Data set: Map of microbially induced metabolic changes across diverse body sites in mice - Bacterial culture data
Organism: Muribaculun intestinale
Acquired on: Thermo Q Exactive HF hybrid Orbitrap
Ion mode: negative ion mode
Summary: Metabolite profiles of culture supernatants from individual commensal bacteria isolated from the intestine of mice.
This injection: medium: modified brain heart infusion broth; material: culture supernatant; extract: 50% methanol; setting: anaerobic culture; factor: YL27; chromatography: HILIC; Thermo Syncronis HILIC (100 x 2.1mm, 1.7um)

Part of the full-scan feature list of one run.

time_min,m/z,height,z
5.30,157.011,1.1e5,-
5.30,383.192,1.8e4,-
5.30,432.028,1.1e4,-
5.31,283.077,1.2e5,1
5.31,162.838,5.9e4,-
5.31,180.972,4.1e4,-
5.31,100.040,1.4e4,-
5.33,347.993,4.0e4,-
5.33,349.124,2.8e4,-
5.33,310.113,1.8e4,-
5.34,305.098,1.2e5,1
5.34,220.082,7.0e4,1
5.34,390.165,3.1e4,-
5.34,579.244,2.0e4,1
5.34,136.894,1.8e4,-
5.34,279.064,1.7e4,-
5.34,356.145,1.5e4,-
5.34,263.102,1.4e4,-
5.35,249.807,1.1e5,-
5.35,346.139,9.3e4,1
5.35,441.233,8.6e4,1
5.35,404.181,4.0e4,1
5.35,254.066,3.9e4,-
5.35,226.035,2.8e4,-
5.35,180.899,2.7e4,-
5.35,183.847,1.9e4,-
5.35,164.057,1.9e4,-
5.35,374.129,1.5e4,-
5.36,218.066,7.6e4,1
5.36,102.956,7.1e4,-
5.36,398.090,5.9e4,1
5.36,356.254,5.3e4,1
5.36,188.932,2.7e4,-
5.37,277.154,5.0e4,1
5.37,625.300,4.5e4,1
5.37,258.915,3.0e4,-
5.37,182.874,2.3e4,-
5.37,89.040,1.2e4,-
5.39,90.933,8.4e4,-
5.39,148.918,7.5e4,-
5.39,332.099,4.9e4,-
5.39,438.165,4.9e4,1
5.39,469.228,3.5e4,-
5.39,92.929,3.1e4,-
5.39,136.909,1.5e4,-
5.40,331.103,3.9e4,-
5.40,144.943,2.2e4,-
5.40,260.915,2.2e4,-
5.40,157.013,1.5e4,-
5.40,227.066,1.2e4,-
5.41,273.108,1.0e5,1
5.41,296.099,8.2e4,1
5.41,225.087,4.3e4,1
5.41,217.082,2.0e4,-
5.41,415.164,1.9e4,-
5.41,250.059,1.5e4,-
5.41,372.155,1.2e4,-
5.42,196.072,5.9e4,-
5.42,463.179,2.5e4,-
5.42,282.069,1.5e4,-
5.42,301.139,1.5e4,-
5.42,420.160,1.2e4,-
5.42,260.087,1.2e4,-
5.43,291.097,2.5e4,-
5.45,155.082,1.1e5,-
5.45,514.192,8.4e4,1
5.45,382.100,5.3e4,1
5.45,171.040,4.6e4,-
5.45,221.053,3.5e4,-
5.45,197.807,2.8e4,-
5.45,494.176,2.4e4,1
5.45,595.271,2.4e4,-
5.45,414.161,2.2e4,-
5.45,350.090,1.9e4,-
5.45,359.912,1.9e4,-
5.45,199.804,1.3e4,-
5.45,536.174,1.1e4,-
5.46,235.048,1.1e5,1
5.46,201.821,9.7e4,-
5.46,421.132,9.2e4,1
5.46,484.177,7.2e4,1
5.46,345.092,7.1e4,-
5.46,300.996,6.7e4,1
5.46,200.069,6.2e4,-
5.46,257.030,5.4e4,1
5.46,283.032,5.0e4,-
5.46,298.996,5.0e4,-
5.46,345.001,4.9e4,-
5.46,335.046,3.5e4,-
5.46,326.983,3.3e4,-
5.46,401.129,3.0e4,-
5.46,306.069,2.8e4,-
5.46,203.818,2.6e4,-
5.46,118.050,2.5e4,-
5.46,269.038,2.4e4,-
5.46,293.994,2.2e4,-
5.46,161.056,2.2e4,-
5.46,195.810,2.1e4,-
5.46,361.909,2.1e4,-
5.46,498.218,2.1e4,-
